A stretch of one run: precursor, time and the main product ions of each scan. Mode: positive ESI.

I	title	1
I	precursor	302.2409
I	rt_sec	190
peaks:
101.9670 <67>
129.0556 <80>
165.1685 <75>
186.1396 <88>
207.1138 <78>
210.8834 <71>
241.0305 <82>
241.0831 <78>
265.0796 <71>
265.2642 <82>
272.2122 <74>
273.1122 <71>
293.1458 <100>
300.2650 <70>

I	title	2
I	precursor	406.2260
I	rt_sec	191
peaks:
292.1081 <18>
307.3022 <15>
321.2161 <100>
322.2146 <28>
332.3275 <19>
337.4012 <19>
339.0582 <17>
339.2273 <49>
368.2304 <16>
373.1819 <16>
391.1870 <16>
395.2381 <16>
404.2570 <18>
406.2218 <16>

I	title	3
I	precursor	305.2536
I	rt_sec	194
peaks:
76.9868 <67>
99.0458 <71>
137.9948 <65>
181.9492 <71>
189.0408 <65>
209.0533 <83>
215.0456 <73>
215.1536 <63>
229.1623 <87>
231.0358 <99>
231.0993 <71>
245.0428 <71>
258.1054 <67>
283.1646 <100>

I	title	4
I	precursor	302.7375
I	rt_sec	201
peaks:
111.0836 <84>
111.1192 <79>
162.0217 <89>
194.9383 <63>
217.0834 <61>
247.2584 <68>
256.0867 <100>
260.2508 <75>
263.0982 <76>
276.9284 <89>
278.9711 <62>
284.1825 <84>
300.2753 <64>
301.1686 <89>

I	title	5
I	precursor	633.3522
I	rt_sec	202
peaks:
133.0883 <17>
197.0155 <18>
276.1346 <18>
318.2129 <16>
380.2270 <16>
443.3708 <18>
488.2466 <16>
567.3044 <17>
585.0113 <16>
616.4470 <16>
630.3409 <28>
630.8671 <37>
631.3676 <28>
633.3557 <100>

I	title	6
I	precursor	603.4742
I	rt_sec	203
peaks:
125.0917 <12>
223.8520 <12>
321.2162 <100>
322.1384 <13>
322.2164 <40>
331.0199 <12>
339.2279 <82>
340.2282 <42>
341.2317 <21>
357.2375 <15>
437.2399 <13>
508.2104 <12>
601.0870 <12>
603.4746 <51>

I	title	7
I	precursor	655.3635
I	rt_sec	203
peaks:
199.0307 <15>
237.0575 <14>
238.0722 <14>
337.1850 <13>
479.3135 <15>
494.6666 <15>
495.9059 <14>
595.1235 <15>
611.8334 <13>
622.6799 <15>
644.8710 <13>
652.8557 <22>
653.3548 <35>
655.3580 <100>

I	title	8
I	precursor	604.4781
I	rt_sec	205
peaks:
241.9671 <10>
321.2157 <33>
339.2254 <100>
340.2371 <16>
357.2373 <15>
358.2383 <9>
421.2765 <9>
535.7595 <10>
548.2850 <10>
556.8456 <12>
589.3683 <10>
592.4772 <11>
602.3345 <12>
604.4807 <25>

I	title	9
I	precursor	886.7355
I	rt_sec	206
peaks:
321.2144 <76>
322.2185 <20>
339.1384 <7>
339.2265 <55>
340.2310 <27>
357.2350 <16>
358.2442 <7>
603.4735 <100>
604.4753 <52>
605.4826 <23>
606.4870 <10>
607.4646 <14>
804.8912 <8>
883.8709 <7>

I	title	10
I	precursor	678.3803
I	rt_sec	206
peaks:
200.1856 <73>
361.0295 <100>
393.2753 <80>
396.8134 <80>
398.1140 <88>
411.9676 <76>
422.2323 <84>
431.1270 <97>
537.8286 <84>
589.1558 <74>
636.2429 <78>
654.2184 <90>
674.8551 <76>
678.3766 <89>

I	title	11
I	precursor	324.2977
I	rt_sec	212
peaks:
125.1362 <25>
196.1844 <15>
199.1721 <29>
262.1602 <15>
265.2575 <70>
266.2651 <25>
267.2656 <23>
283.1659 <17>
283.2094 <16>
283.2695 <100>
284.2711 <23>
285.2799 <19>
311.1179 <15>
321.2118 <28>

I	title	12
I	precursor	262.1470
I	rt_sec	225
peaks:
121.1021 <68>
135.0943 <68>
139.0432 <71>
149.0951 <95>
167.0424 <95>
182.1253 <81>
191.0754 <68>
191.1001 <74>
202.1405 <89>
207.2169 <68>
219.0630 <78>
231.0872 <83>
240.0403 <100>
245.0771 <83>

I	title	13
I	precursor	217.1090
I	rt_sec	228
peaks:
133.9340 <5>
136.9221 <5>
141.0962 <6>
145.9089 <7>
155.9653 <5>
160.9879 <5>
181.1346 <5>
185.7924 <6>
188.1122 <6>
198.0889 <5>
201.0815 <5>
215.0921 <20>
215.1331 <5>
217.1091 <100>

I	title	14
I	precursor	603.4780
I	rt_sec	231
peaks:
137.0246 <7>
143.1044 <8>
199.0671 <8>
223.1087 <7>
254.8723 <8>
321.2167 <100>
322.0884 <8>
322.2190 <25>
339.2256 <44>
340.2278 <14>
357.2349 <14>
358.2411 <12>
430.1693 <9>
603.4730 <13>

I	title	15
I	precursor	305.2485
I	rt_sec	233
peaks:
135.0157 <77>
145.8969 <71>
163.9489 <71>
204.1646 <92>
220.0975 <66>
223.0701 <75>
234.0902 <100>
243.1039 <84>
263.1305 <61>
264.0895 <69>
265.1406 <61>
268.1648 <100>
274.2012 <62>
283.1458 <64>

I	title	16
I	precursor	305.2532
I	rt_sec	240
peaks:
95.0935 <93>
109.9065 <77>
133.1548 <80>
137.9785 <79>
162.0774 <100>
172.0510 <82>
205.0893 <86>
220.0946 <85>
227.0654 <92>
245.1176 <83>
248.1412 <79>
265.1929 <87>
279.9220 <83>
301.1755 <87>

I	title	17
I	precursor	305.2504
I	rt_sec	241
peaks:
96.0911 <76>
121.1021 <70>
165.9773 <74>
168.7898 <89>
207.0565 <86>
241.8867 <82>
247.1740 <65>
252.0604 <80>
261.1500 <86>
262.0765 <74>
281.0545 <73>
301.9492 <79>
302.0080 <97>
303.2363 <100>

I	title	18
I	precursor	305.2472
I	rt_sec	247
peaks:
171.1417 <7>
173.0255 <7>
201.0504 <7>
213.1191 <7>
216.1378 <8>
221.9012 <7>
262.9047 <8>
265.2544 <7>
268.1811 <8>
272.1794 <7>
288.9823 <8>
303.1389 <7>
303.2382 <10>
305.2492 <100>

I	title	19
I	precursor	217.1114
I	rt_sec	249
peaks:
110.0921 <5>
114.8633 <4>
117.8563 <4>
123.1241 <5>
156.9604 <5>
163.1553 <5>
166.0798 <6>
176.9510 <4>
181.1640 <4>
199.1064 <4>
214.0318 <4>
215.0904 <11>
215.1314 <5>
217.1091 <100>

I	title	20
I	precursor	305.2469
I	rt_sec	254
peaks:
88.8719 <14>
227.0924 <13>
258.9753 <16>
263.0369 <16>
283.0621 <18>
283.1659 <14>
284.0099 <18>
287.0650 <18>
290.0246 <14>
290.3499 <14>
303.0700 <18>
303.1185 <16>
303.2271 <18>
305.2503 <100>

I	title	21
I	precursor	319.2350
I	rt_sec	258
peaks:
92.0594 <14>
126.0903 <17>
240.0249 <13>
241.0923 <16>
253.0529 <15>
256.1504 <13>
258.9177 <14>
269.8808 <14>
281.1479 <12>
285.1339 <18>
297.1300 <14>
300.0306 <17>
317.2840 <13>
319.2302 <100>

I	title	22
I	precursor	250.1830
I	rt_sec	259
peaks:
97.9207 <14>
121.0299 <17>
155.0203 <16>
166.8856 <15>
187.0307 <15>
189.0532 <28>
195.0411 <15>
205.1292 <14>
207.1768 <14>
227.1028 <15>
233.0628 <14>
233.1205 <17>
245.0740 <17>
250.1838 <100>

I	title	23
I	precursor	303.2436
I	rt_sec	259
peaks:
113.0628 <84>
119.1619 <100>
144.1389 <75>
185.1532 <80>
227.1164 <66>
251.1738 <84>
261.0568 <95>
263.0530 <67>
268.1486 <77>
285.1742 <70>
285.2851 <73>
287.1526 <95>
301.1065 <58>
301.1479 <83>

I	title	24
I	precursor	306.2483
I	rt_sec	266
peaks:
125.0984 <71>
164.9258 <85>
223.1116 <86>
227.2093 <94>
237.1187 <90>
242.9891 <83>
245.0864 <83>
258.1374 <78>
259.2218 <83>
286.0280 <75>
290.0788 <82>
295.6917 <76>
301.7004 <74>
304.2658 <100>

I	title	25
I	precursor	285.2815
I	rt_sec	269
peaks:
121.1009 <35>
125.1040 <31>
149.1351 <49>
181.1585 <25>
191.1819 <41>
195.1800 <28>
209.1895 <32>
247.2484 <53>
248.2511 <41>
265.2551 <100>
266.2571 <47>
283.1826 <25>
283.2668 <51>
285.2824 <63>

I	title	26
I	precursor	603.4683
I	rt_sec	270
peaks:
97.9641 <10>
158.9577 <12>
168.0490 <11>
193.0877 <12>
266.2661 <11>
299.1768 <10>
321.2160 <76>
322.2214 <20>
337.2185 <11>
338.9703 <10>
339.2265 <100>
340.2349 <22>
357.2365 <23>
603.4706 <28>

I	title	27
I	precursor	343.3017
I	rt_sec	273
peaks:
127.0794 <8>
133.0898 <14>
153.1317 <8>
163.0791 <8>
167.1478 <8>
190.9929 <10>
199.0840 <9>
240.2378 <100>
241.2403 <23>
242.2437 <8>
321.2119 <24>
339.2255 <15>
341.2136 <9>
343.3013 <13>

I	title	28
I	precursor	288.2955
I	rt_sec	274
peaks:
113.9592 <9>
114.0675 <7>
129.9996 <7>
187.0335 <6>
237.1034 <8>
244.8685 <9>
245.0810 <12>
247.0614 <7>
251.8962 <8>
257.1764 <9>
263.1627 <7>
266.1590 <7>
268.1257 <7>
288.2945 <100>

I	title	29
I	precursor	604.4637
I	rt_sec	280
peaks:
114.1036 <10>
174.9985 <12>
187.0688 <11>
244.9090 <12>
321.2156 <91>
336.9446 <11>
339.0582 <11>
339.2279 <100>
340.2310 <16>
357.2362 <41>
358.2426 <16>
541.0529 <11>
545.4988 <11>
582.3156 <15>

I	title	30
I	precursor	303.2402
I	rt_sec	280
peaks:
179.0739 <93>
181.0221 <78>
185.0585 <91>
223.0700 <93>
236.2039 <68>
238.8400 <66>
240.2808 <79>
241.0892 <94>
246.1962 <81>
246.8926 <88>
283.1491 <87>
285.2380 <69>
286.1087 <75>
301.1099 <100>

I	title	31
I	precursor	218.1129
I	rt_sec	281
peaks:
87.9126 <53>
94.9384 <47>
126.1461 <31>
131.9297 <25>
133.9363 <37>
150.0291 <38>
151.9623 <51>
172.8764 <30>
176.9589 <44>
177.0303 <44>
179.0154 <50>
193.0462 <24>
218.1118 <100>

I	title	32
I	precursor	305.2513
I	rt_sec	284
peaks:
116.9791 <94>
126.9516 <64>
139.9950 <48>
177.0568 <67>
216.8753 <67>
222.9839 <100>
232.2437 <75>
233.1600 <79>
242.9829 <73>
245.0802 <49>
263.0820 <70>
263.9053 <75>
283.1257 <96>
303.2293 <72>

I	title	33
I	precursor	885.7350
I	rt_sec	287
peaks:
174.9932 <5>
321.2185 <27>
339.2268 <40>
340.2207 <9>
357.2368 <12>
582.6948 <5>
592.6465 <5>
601.4547 <6>
603.4758 <100>
604.4778 <25>
605.4864 <14>
702.2805 <5>
819.2764 <6>
883.5102 <6>

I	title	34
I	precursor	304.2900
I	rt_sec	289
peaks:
201.0081 <8>
201.7844 <8>
203.0946 <10>
216.1057 <9>
256.2631 <14>
261.1210 <8>
265.1540 <9>
267.2439 <9>
283.1960 <8>
285.2817 <9>
286.2938 <8>
287.3043 <9>
302.2914 <8>
304.2902 <100>

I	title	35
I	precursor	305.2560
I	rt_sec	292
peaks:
130.9447 <81>
142.1827 <78>
155.0228 <90>
185.9687 <81>
208.9929 <78>
213.0842 <78>
225.1185 <92>
257.2657 <86>
262.9788 <75>
265.0828 <75>
265.1637 <100>
274.7614 <97>
284.1004 <74>
303.2328 <72>

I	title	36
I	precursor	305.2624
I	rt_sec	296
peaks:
112.9951 <74>
117.9513 <100>
127.0973 <69>
165.1839 <78>
232.8928 <81>
239.1506 <90>
250.9910 <74>
258.0223 <78>
269.1167 <74>
273.0891 <84>
273.3357 <78>
297.7440 <83>
303.0388 <71>
303.2246 <78>

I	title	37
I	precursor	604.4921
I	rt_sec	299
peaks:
103.1129 <12>
112.9465 <14>
178.0161 <12>
213.0988 <14>
224.0990 <14>
321.2150 <55>
322.2169 <19>
337.2258 <15>
339.2276 <100>
357.2334 <22>
367.1967 <13>
452.3573 <13>
553.3778 <15>
581.8260 <12>

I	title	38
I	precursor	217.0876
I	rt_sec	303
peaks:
90.9047 <97>
110.9683 <71>
129.0714 <69>
142.0926 <100>
146.1853 <83>
151.9452 <78>
152.9004 <54>
175.9470 <62>
181.0623 <89>
185.1126 <34>
194.1116 <65>
197.0992 <69>
214.9319 <77>
215.0981 <85>

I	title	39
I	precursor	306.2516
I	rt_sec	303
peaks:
132.0714 <53>
165.0970 <62>
185.8982 <44>
187.0995 <45>
197.0685 <48>
229.0448 <59>
232.2709 <38>
232.8897 <54>
235.8922 <45>
248.0847 <39>
267.1593 <40>
284.6941 <58>
304.2397 <100>
306.2547 <88>

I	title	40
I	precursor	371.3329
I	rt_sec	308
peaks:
112.9951 <13>
133.0905 <12>
215.0894 <10>
217.0540 <11>
239.8863 <13>
268.2707 <100>
269.2726 <38>
278.0980 <11>
305.9890 <12>
313.2334 <11>
318.1597 <14>
350.2051 <12>
353.3311 <11>
371.3338 <11>

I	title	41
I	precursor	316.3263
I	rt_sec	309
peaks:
106.0869 <10>
128.9585 <10>
134.0468 <9>
164.1247 <10>
167.1272 <10>
196.0980 <10>
223.0641 <11>
229.2285 <10>
247.2334 <11>
254.0061 <11>
277.2231 <9>
291.1095 <8>
296.3008 <8>
316.3260 <100>

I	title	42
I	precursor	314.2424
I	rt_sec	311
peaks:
78.8831 <34>
121.1021 <41>
139.8985 <31>
229.1171 <32>
230.1086 <34>
243.0325 <32>
248.9784 <31>
277.2330 <38>
295.2342 <100>
295.7122 <32>
296.2336 <58>
297.2400 <30>
299.2560 <30>
312.2379 <31>

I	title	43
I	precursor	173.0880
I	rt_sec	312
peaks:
111.0814 <60>
114.0569 <67>
116.9791 <77>
118.9275 <69>
129.1031 <63>
132.0051 <71>
133.9271 <51>
135.1174 <65>
136.0879 <62>
149.9365 <55>
154.9708 <53>
157.0925 <54>
171.0324 <69>
171.0682 <100>

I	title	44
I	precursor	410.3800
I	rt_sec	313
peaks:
121.0342 <12>
126.9897 <12>
151.0492 <11>
226.2180 <11>
239.1724 <12>
254.2566 <12>
321.2138 <42>
339.2281 <45>
339.3622 <11>
340.2309 <18>
353.2340 <11>
376.3298 <32>
393.3530 <17>
410.3822 <100>

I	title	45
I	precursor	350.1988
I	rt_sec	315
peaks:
141.0891 <50>
144.0147 <44>
223.1057 <41>
227.0714 <43>
281.7151 <57>
289.2359 <42>
302.1877 <42>
310.1573 <44>
312.2133 <67>
321.2073 <43>
331.1827 <44>
340.2202 <48>
348.3408 <58>
350.1953 <100>

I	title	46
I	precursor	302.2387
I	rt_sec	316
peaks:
140.9875 <71>
185.9578 <80>
187.1722 <74>
199.0643 <83>
223.2691 <86>
226.7628 <86>
247.2428 <68>
262.8627 <87>
266.9026 <100>
281.1979 <78>
285.0936 <67>
285.1843 <78>
287.0211 <67>
294.1649 <89>

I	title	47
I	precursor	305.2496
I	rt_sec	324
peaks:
121.0298 <94>
158.0162 <60>
178.1488 <78>
184.1720 <97>
185.1234 <74>
224.8918 <69>
233.0931 <100>
243.1100 <84>
250.1630 <62>
252.1709 <84>
261.1853 <60>
265.1540 <65>
267.1821 <68>
271.1304 <66>

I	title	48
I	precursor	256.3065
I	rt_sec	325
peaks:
99.0696 <9>
123.0513 <9>
132.0417 <10>
133.0584 <9>
149.0999 <11>
187.0334 <9>
194.1255 <10>
211.0654 <9>
213.1133 <9>
217.0892 <11>
239.1598 <9>
242.0939 <9>
251.1454 <10>
256.3045 <100>

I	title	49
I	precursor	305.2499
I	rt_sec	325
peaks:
167.0706 <68>
176.1766 <67>
209.0533 <100>
212.2402 <94>
218.8099 <72>
220.0975 <75>
228.8101 <66>
240.0403 <58>
253.2174 <69>
281.9188 <60>
292.0095 <56>
303.1081 <77>
303.1427 <67>
305.2466 <68>

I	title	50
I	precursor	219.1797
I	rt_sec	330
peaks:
101.9529 <12>
120.9401 <16>
135.0827 <10>
161.9685 <13>
175.9945 <12>
177.0912 <13>
185.0611 <10>
195.1327 <15>
196.1259 <14>
198.1393 <12>
204.9611 <10>
205.1320 <14>
217.1097 <100>
219.1830 <11>

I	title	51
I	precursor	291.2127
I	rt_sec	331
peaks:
130.0835 <11>
185.0125 <11>
187.1178 <14>
187.1450 <17>
198.0861 <13>
216.1495 <11>
219.1800 <100>
220.1842 <26>
247.0895 <16>
250.1944 <12>
252.1361 <14>
254.1456 <11>
273.1417 <12>
275.2066 <11>

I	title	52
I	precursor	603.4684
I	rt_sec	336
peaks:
123.0822 <14>
210.1014 <16>
249.1604 <16>
321.2130 <100>
322.2190 <37>
339.2278 <93>
340.2283 <50>
357.2430 <30>
509.3274 <15>
544.2360 <20>
569.0917 <14>
569.1913 <18>
600.3362 <16>
603.4750 <52>

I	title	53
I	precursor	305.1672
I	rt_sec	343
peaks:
91.0564 <92>
201.0448 <73>
221.8774 <70>
244.8872 <92>
247.0520 <87>
265.1503 <98>
266.0259 <79>
277.1403 <78>
280.1416 <76>
284.0602 <86>
284.9995 <100>
289.0938 <65>
292.9619 <84>
303.1704 <89>

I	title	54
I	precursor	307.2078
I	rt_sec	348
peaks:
82.0696 <12>
134.0952 <11>
163.1121 <24>
176.9218 <11>
187.8804 <11>
219.1768 <100>
220.1826 <13>
249.0820 <10>
285.8732 <11>
287.1155 <15>
290.9364 <14>
304.3074 <12>
305.1618 <46>
305.2470 <24>

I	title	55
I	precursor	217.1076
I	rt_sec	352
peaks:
116.1416 <4>
129.9996 <7>
131.0904 <3>
133.9294 <8>
144.0672 <5>
152.9446 <3>
174.9616 <7>
178.1117 <6>
186.1125 <8>
195.1160 <8>
199.0615 <8>
215.0485 <8>
215.1044 <7>
217.1085 <100>

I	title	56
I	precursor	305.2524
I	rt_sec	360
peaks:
111.1234 <51>
177.0224 <69>
181.8553 <57>
219.1719 <100>
219.1925 <49>
220.0680 <51>
231.1688 <68>
247.1708 <49>
265.2576 <51>
271.8284 <45>
274.1551 <67>
282.8379 <55>
283.8825 <51>
285.9607 <69>

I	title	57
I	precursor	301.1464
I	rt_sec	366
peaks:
114.9571 <10>
123.1506 <11>
153.1341 <10>
163.2137 <9>
171.0376 <9>
199.1737 <9>
209.0590 <9>
214.0783 <9>
219.1837 <8>
229.1592 <8>
245.0820 <14>
258.2556 <14>
282.2879 <8>
301.1473 <100>

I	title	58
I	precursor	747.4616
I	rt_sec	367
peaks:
221.0605 <7>
221.1374 <8>
232.1285 <9>
305.2032 <8>
319.1786 <8>
364.7007 <9>
381.1685 <7>
504.2320 <9>
547.2731 <12>
617.3262 <9>
637.2617 <8>
693.9404 <8>
743.9244 <8>
747.4609 <100>

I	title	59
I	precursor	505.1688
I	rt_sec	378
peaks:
179.8306 <7>
190.0649 <8>
227.2063 <7>
299.6931 <8>
319.2363 <14>
323.2245 <7>
421.1466 <9>
441.1664 <8>
442.1487 <7>
463.2687 <9>
489.1950 <33>
490.2014 <11>
503.2096 <9>
505.1696 <100>

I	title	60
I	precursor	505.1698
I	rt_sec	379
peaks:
90.8914 <7>
207.1029 <11>
232.0770 <6>
249.1121 <9>
250.1159 <6>
276.1676 <7>
318.1845 <7>
320.2313 <6>
443.1865 <7>
448.8066 <7>
465.1566 <7>
489.1978 <16>
490.1972 <17>
505.1724 <100>

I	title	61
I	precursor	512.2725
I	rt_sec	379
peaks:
115.0915 <13>
171.1443 <13>
207.1109 <12>
213.0087 <13>
283.0654 <12>
345.0356 <14>
364.7881 <11>
381.1622 <14>
435.2582 <11>
486.1831 <13>
509.1945 <30>
509.2580 <22>
510.3064 <15>
512.2701 <100>

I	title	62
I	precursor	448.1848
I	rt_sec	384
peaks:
253.1921 <46>
268.1778 <45>
276.1015 <51>
321.2104 <50>
339.1790 <50>
340.2311 <70>
348.1646 <50>
357.2300 <50>
380.4170 <56>
385.1957 <48>
417.1552 <57>
435.3745 <44>
442.4666 <44>
448.1911 <100>

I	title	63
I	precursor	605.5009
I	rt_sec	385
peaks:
124.0816 <16>
311.3073 <15>
321.2176 <55>
322.2170 <28>
325.1870 <14>
339.2289 <25>
340.2433 <15>
388.8111 <16>
463.7997 <15>
464.7726 <16>
548.8253 <16>
557.9913 <17>
602.3554 <15>
603.4773 <100>

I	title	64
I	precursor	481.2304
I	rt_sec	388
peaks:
137.0990 <17>
165.0959 <34>
189.0892 <27>
207.1051 <91>
249.1177 <100>
252.2656 <14>
275.1383 <13>
353.1330 <12>
400.3394 <11>
430.6768 <13>
456.5337 <12>
467.2169 <21>
467.7402 <12>
479.2036 <15>

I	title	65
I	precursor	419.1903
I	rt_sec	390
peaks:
85.9709 <6>
117.0910 <7>
131.1655 <7>
185.1396 <8>
252.1646 <7>
301.1513 <7>
310.2063 <7>
335.1908 <8>
341.1857 <6>
345.0541 <7>
353.2264 <7>
409.4603 <8>
417.1761 <10>
419.1902 <100>

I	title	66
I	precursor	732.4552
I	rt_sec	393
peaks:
155.1491 <7>
184.1639 <7>
229.8824 <6>
264.1477 <6>
324.3877 <6>
348.2550 <7>
349.2512 <6>
350.2728 <100>
350.3527 <10>
351.2752 <39>
352.2976 <6>
402.1522 <8>
405.1212 <7>
490.1797 <9>

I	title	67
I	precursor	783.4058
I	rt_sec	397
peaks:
341.1804 <24>
342.1794 <10>
350.2728 <8>
383.1886 <16>
384.1943 <11>
390.3107 <8>
400.2185 <52>
401.2238 <9>
405.1734 <100>
406.1780 <10>
455.1281 <8>
489.1995 <13>
673.1200 <8>
778.4495 <9>

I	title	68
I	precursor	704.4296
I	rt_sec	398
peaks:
131.0744 <15>
319.2272 <26>
321.2458 <30>
323.1494 <17>
336.1783 <16>
371.1827 <17>
405.1720 <100>
406.1824 <21>
421.1335 <22>
465.2014 <15>
531.4497 <16>
643.3262 <15>
661.4418 <15>
704.4274 <20>

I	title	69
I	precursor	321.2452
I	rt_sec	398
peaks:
121.1017 <9>
123.1219 <9>
135.1220 <10>
139.1162 <15>
153.1322 <10>
170.1180 <11>
177.1706 <9>
241.1880 <11>
247.2563 <10>
263.2418 <11>
265.2584 <37>
281.7752 <10>
319.2317 <85>
321.2456 <100>

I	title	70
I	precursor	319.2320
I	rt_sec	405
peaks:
173.1615 <4>
193.0609 <4>
213.1975 <4>
226.1283 <3>
233.0719 <4>
236.8676 <5>
251.9719 <4>
277.1038 <3>
284.9559 <4>
297.0819 <4>
303.2570 <4>
317.1635 <5>
317.2142 <6>
319.2295 <100>

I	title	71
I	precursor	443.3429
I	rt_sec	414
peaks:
133.0928 <17>
155.0773 <17>
194.1116 <14>
255.0183 <19>
293.0777 <17>
300.1408 <17>
321.2073 <23>
341.2408 <14>
354.7045 <15>
363.3156 <20>
376.2002 <18>
429.0850 <16>
441.3057 <21>
443.3366 <100>

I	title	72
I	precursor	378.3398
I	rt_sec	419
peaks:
105.0752 <8>
171.0064 <7>
227.0654 <7>
242.2146 <7>
297.1524 <18>
321.2122 <7>
332.2565 <7>
339.1926 <16>
340.2073 <8>
344.9174 <8>
349.1079 <7>
357.2037 <9>
361.2373 <7>
378.3400 <100>

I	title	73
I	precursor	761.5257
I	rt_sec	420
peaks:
84.8844 <16>
136.9873 <14>
198.0469 <14>
233.0688 <16>
310.2098 <14>
344.1458 <16>
378.3387 <100>
379.3379 <35>
379.3974 <16>
380.3454 <24>
405.1732 <23>
434.1344 <15>
548.7880 <15>
610.9775 <18>

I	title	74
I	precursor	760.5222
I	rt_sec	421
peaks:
174.1575 <6>
228.0165 <6>
378.2669 <7>
378.3405 <100>
379.2728 <12>
379.3461 <20>
380.3502 <6>
405.1751 <14>
474.3448 <6>
479.3629 <6>
602.1650 <7>
620.0570 <7>
719.8513 <7>
724.5818 <6>

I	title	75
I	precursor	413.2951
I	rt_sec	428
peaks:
173.0778 <15>
199.0306 <13>
235.0253 <13>
246.2461 <13>
339.1884 <19>
368.3410 <13>
370.0799 <14>
371.1727 <28>
374.1776 <15>
390.1299 <14>
395.3170 <13>
411.3783 <13>
411.7293 <15>
413.2946 <100>

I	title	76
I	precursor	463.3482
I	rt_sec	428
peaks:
128.9178 <13>
140.9025 <13>
231.1053 <11>
235.0132 <12>
245.1362 <14>
321.1538 <15>
322.2347 <13>
335.2162 <12>
339.2230 <19>
417.2323 <11>
421.1558 <11>
440.1643 <11>
460.3323 <19>
463.3445 <100>

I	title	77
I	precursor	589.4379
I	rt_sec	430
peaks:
188.1067 <21>
265.2511 <16>
289.1817 <16>
321.2465 <19>
369.0704 <16>
389.2308 <18>
399.1981 <23>
439.2968 <17>
441.3210 <19>
485.0304 <18>
545.3129 <17>
573.9941 <17>
586.3060 <28>
589.4360 <100>

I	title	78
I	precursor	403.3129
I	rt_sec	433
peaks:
129.0895 <8>
133.8971 <10>
146.0098 <7>
158.0362 <7>
171.1418 <100>
172.1443 <23>
174.1523 <7>
284.2747 <8>
286.7785 <7>
304.2623 <7>
318.1916 <7>
321.1231 <8>
339.2303 <8>
358.3134 <8>

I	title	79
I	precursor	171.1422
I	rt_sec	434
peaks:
115.9638 <9>
120.9948 <7>
132.9277 <11>
149.9657 <10>
155.1070 <10>
155.9777 <9>
164.9717 <12>
169.1233 <12>
171.1406 <100>

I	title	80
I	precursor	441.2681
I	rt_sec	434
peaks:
156.8931 <9>
183.8510 <11>
199.0671 <10>
232.8381 <9>
333.2890 <9>
339.2206 <14>
359.2855 <8>
382.0713 <8>
403.8411 <8>
423.3445 <9>
439.1450 <10>
439.2457 <10>
439.2858 <8>
441.2657 <100>

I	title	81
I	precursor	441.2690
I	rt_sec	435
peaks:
167.0372 <9>
254.2598 <7>
274.0135 <10>
308.1918 <12>
318.6707 <10>
321.2180 <8>
335.1180 <7>
339.2342 <12>
341.1820 <7>
342.6862 <9>
350.3577 <9>
372.1183 <9>
424.3478 <9>
441.2679 <100>

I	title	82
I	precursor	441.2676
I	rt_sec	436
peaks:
155.0921 <12>
171.1208 <9>
210.0408 <10>
215.1768 <9>
291.1943 <11>
293.2104 <9>
325.0042 <10>
333.3326 <10>
341.2003 <11>
363.1981 <11>
371.2172 <11>
427.2988 <9>
433.0576 <10>
441.2659 <100>

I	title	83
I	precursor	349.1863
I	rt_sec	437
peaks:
121.1086 <8>
123.8734 <9>
124.0904 <8>
182.2149 <9>
200.1687 <6>
291.2282 <7>
295.2028 <9>
313.2861 <7>
328.9712 <8>
334.2810 <6>
347.1790 <8>
347.2077 <7>
347.2448 <6>
349.1900 <100>

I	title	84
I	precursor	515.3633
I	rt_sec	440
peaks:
133.0859 <17>
165.1046 <14>
191.0231 <19>
321.1217 <13>
375.7798 <16>
377.2348 <14>
378.3482 <15>
406.1787 <13>
429.3199 <13>
434.2256 <15>
438.2885 <15>
459.8246 <14>
512.3933 <14>
515.3605 <100>

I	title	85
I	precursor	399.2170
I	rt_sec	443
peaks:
109.1051 <6>
110.9725 <5>
119.0902 <5>
123.9442 <7>
128.1174 <6>
137.1340 <6>
171.1432 <14>
217.0804 <5>
231.0297 <6>
286.0616 <6>
339.3585 <5>
365.2669 <6>
392.0061 <6>
399.2181 <100>

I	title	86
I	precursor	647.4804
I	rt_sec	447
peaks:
177.1150 <16>
195.0883 <14>
199.0671 <15>
214.1860 <14>
240.0896 <17>
255.1231 <17>
265.1475 <16>
311.1704 <14>
339.2259 <15>
363.8769 <14>
383.1529 <16>
580.1864 <16>
638.3265 <14>
647.4810 <100>

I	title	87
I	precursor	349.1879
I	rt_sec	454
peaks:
96.9979 <9>
167.1452 <7>
173.8873 <8>
217.0833 <8>
221.1167 <7>
231.0660 <8>
250.9406 <7>
265.8572 <7>
280.1249 <12>
306.1073 <9>
307.1347 <7>
333.2890 <7>
347.2226 <7>
349.1902 <100>

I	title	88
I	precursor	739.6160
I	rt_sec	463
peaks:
179.1191 <14>
284.0434 <14>
357.2526 <16>
378.8048 <14>
379.1301 <13>
381.3041 <100>
382.3025 <17>
384.1346 <15>
525.2914 <14>
537.8376 <14>
649.6628 <17>
672.8259 <17>
692.3903 <13>
736.5281 <14>

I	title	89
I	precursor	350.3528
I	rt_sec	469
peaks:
95.0877 <25>
143.1591 <30>
145.9449 <32>
162.0824 <29>
163.1502 <26>
191.0808 <31>
255.9021 <27>
259.1257 <29>
295.2985 <27>
304.2724 <32>
307.2358 <35>
313.3073 <28>
319.3030 <30>
350.3481 <100>

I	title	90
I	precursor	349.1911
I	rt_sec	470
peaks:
159.0304 <8>
207.1767 <9>
239.0798 <6>
241.1262 <9>
242.9302 <8>
249.1981 <7>
287.1222 <7>
289.2663 <6>
295.0832 <6>
304.2694 <7>
312.8603 <7>
314.2092 <8>
335.2975 <7>
349.1890 <100>

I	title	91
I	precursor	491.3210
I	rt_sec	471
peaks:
211.0654 <8>
221.1403 <8>
255.2343 <8>
283.2729 <8>
290.9534 <7>
374.6779 <9>
385.2542 <8>
416.0712 <8>
450.7976 <8>
471.2039 <9>
473.3836 <8>
482.8689 <7>
488.3892 <8>
491.3211 <100>

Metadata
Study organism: Homo sapiens
Instrument: maXis
Preparation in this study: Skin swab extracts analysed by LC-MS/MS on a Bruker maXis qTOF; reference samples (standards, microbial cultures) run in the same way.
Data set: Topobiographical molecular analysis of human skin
